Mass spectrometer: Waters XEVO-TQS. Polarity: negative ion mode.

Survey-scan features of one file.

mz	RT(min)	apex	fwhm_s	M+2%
156.697	8.80	2.1e6	41	-
262.369	8.80	1.6e6	24	-
284.963	8.80	1.5e6	16	-
171.866	8.80	1.5e6	24	-
261.089	8.84	4.1e6	59	-
260.385	8.84	3.9e6	51	-
216.285	8.84	3.7e6	16	-
255.328	8.84	3.2e6	20	-
206.493	8.84	2.9e6	37	-
219.038	8.84	2.6e6	20	-
156.953	8.84	2.5e6	63	-
318.373	8.84	2.4e6	67	-
318.310	8.84	2.4e6	65	-
284.771	8.84	2.3e6	12	-
132.183	8.84	2.1e6	39	-
262.625	8.84	2.0e6	29	-
376.426	8.84	1.8e6	20	-
224.734	8.84	1.8e6	10	-
353.064	8.84	1.6e6	59	-
377.130	8.84	1.5e6	90	-
168.986	8.87	4.0e6	51	-
168.729	8.87	3.8e6	86	-
318.950	8.87	3.5e6	37	-
197.148	8.87	3.4e6	53	-
261.601	8.87	3.1e6	55	-
171.226	8.87	2.5e6	80	-
207.133	8.87	2.3e6	63	-
376.618	8.87	2.2e6	47	-
200.348	8.87	2.1e6	47	-
218.974	8.87	2.0e6	37	-
262.689	8.87	1.9e6	73	-
255.008	8.87	1.5e6	18	-
318.630	8.90	3.9e6	14	-
201.628	8.90	2.1e6	51	-
262.561	8.90	1.6e6	57	-
292.899	8.90	1.6e6	18	-
362.409	8.90	1.5e6	18	-
261.665	8.94	4.3e6	53	-
261.729	8.94	3.8e6	49	-
254.880	8.94	2.0e6	35	-
164.953	8.94	1.8e6	24	-
262.817	8.94	1.8e6	77	-
584.955	8.94	1.7e6	29	-
283.107	8.94	1.5e6	24	-
318.693	8.97	3.6e6	55	-
168.794	8.97	3.1e6	77	-
144.408	8.97	2.6e6	20	-
353.000	8.97	2.2e6	71	-
61.905	8.97	2.1e6	24	-
164.697	8.97	2.1e6	20	-
293.027	8.97	2.1e6	16	-
263.073	8.97	1.8e6	35	-
362.921	8.97	1.8e6	39	-
262.113	9.01	3.6e6	75	-
136.407	9.01	2.0e6	80	-
201.436	9.01	1.9e6	24	-
94.804	9.01	1.7e6	43	-
290.019	9.01	1.6e6	37	-
201.564	9.01	1.6e6	29	-
61.969	9.01	1.6e6	35	-
362.601	9.01	1.5e6	20	-
260.961	9.04	4.6e6	67	-
218.717	9.04	2.4e6	27	-
352.680	9.04	2.3e6	63	-
206.941	9.04	2.3e6	47	-
318.438	9.04	2.3e6	61	-
207.197	9.04	1.9e6	41	-
62.097	9.04	1.6e6	14	-
293.155	9.04	1.5e6	33	-
261.985	9.07	4.2e6	31	-
282.979	9.07	1.9e6	51	-
289.827	9.07	1.9e6	35	-
171.354	9.07	1.8e6	47	-
171.674	9.07	1.7e6	37	-
260.641	9.11	4.6e6	14	-
261.857	9.11	4.2e6	16	-
261.153	9.11	4.1e6	14	-
318.822	9.11	3.3e6	45	-
169.114	9.11	3.3e6	63	-
207.069	9.11	2.8e6	41	-
202.844	9.11	2.1e6	29	-
352.488	9.11	2.0e6	49	-
157.081	9.11	1.8e6	10	-
584.763	9.11	1.8e6	39	-
171.610	9.11	1.8e6	14	-
283.171	9.11	1.5e6	43	-
585.211	9.14	3.2e6	18	-
282.851	9.14	2.2e6	47	-
207.261	9.14	2.2e6	35	-
584.891	9.14	1.9e6	39	-
584.827	9.14	1.9e6	31	-
164.825	9.14	1.8e6	20	-
319.206	9.14	1.6e6	73	-
261.921	9.18	4.4e6	57	-
199.452	9.18	2.9e6	20	-
169.882	9.18	2.3e6	53	-
219.166	9.18	1.9e6	45	-
290.083	9.18	1.6e6	43	-
260.449	9.21	3.9e6	33	-
318.502	9.21	3.3e6	12	-
261.345	9.21	3.0e6	10	-
207.005	9.21	2.4e6	77	-
262.945	9.21	1.9e6	65	-
262.305	9.21	1.9e6	80	-
376.746	9.21	1.9e6	29	-
292.771	9.21	1.8e6	27	-
93.075	9.21	1.5e6	14	-
218.654	9.24	2.3e6	24	-
171.162	9.24	2.2e6	84	-
259.873	9.24	2.2e6	41	-
202.588	9.24	1.7e6	18	-
362.473	9.24	1.5e6	20	-
261.025	9.28	5.6e6	16	-
206.621	9.28	2.5e6	18	-
262.753	9.28	2.5e6	20	-
146.328	9.28	1.8e6	47	-
254.944	9.28	1.6e6	22	-
201.692	9.31	2.6e6	14	-
352.616	9.31	1.8e6	61	-
289.955	9.31	1.6e6	16	-
206.813	9.35	4.3e6	8	-
352.552	9.35	2.8e6	53	-
206.877	9.35	2.7e6	22	-
376.490	9.35	2.7e6	10	-
96.596	9.35	2.1e6	27	-
352.872	9.35	2.1e6	57	-
141.335	9.35	1.7e6	51	-
171.034	9.38	2.8e6	10	-
171.738	9.38	2.5e6	29	-
352.936	9.38	2.2e6	67	-
201.884	9.38	1.6e6	29	-
289.635	9.38	1.5e6	29	-
318.885	9.41	3.4e6	49	-
92.435	9.41	1.8e6	49	-
283.107	9.41	1.8e6	22	-
136.791	9.45	3.0e6	12	-
201.948	9.45	1.8e6	31	-
254.816	9.45	1.6e6	51	-
96.916	9.48	3.4e6	10	-
213.021	9.48	1.7e6	24	-
352.808	9.52	2.0e6	18	-
352.424	9.52	1.6e6	59	-
202.972	9.52	1.5e6	39	-
196.060	9.55	2.3e6	31	-
171.482	9.55	1.8e6	24	-
352.360	9.55	1.6e6	20	-
60.049	9.55	1.5e6	22	-
263.009	9.55	1.5e6	27	-
192.731	9.58	3.2e6	27	-
258.017	9.58	1.5e6	39	-
218.590	9.62	1.8e6	24	-
243.231	9.65	2.0e6	12	-
171.610	9.65	1.8e6	16	-
62.097	9.65	1.8e6	14	-
137.047	9.65	1.5e6	12	-
282.723	9.65	1.5e6	18	-
162.585	9.69	3.5e6	16	-
146.392	9.69	2.8e6	31	-
92.435	9.75	1.8e6	12	-
195.292	9.86	4.2e6	29	-
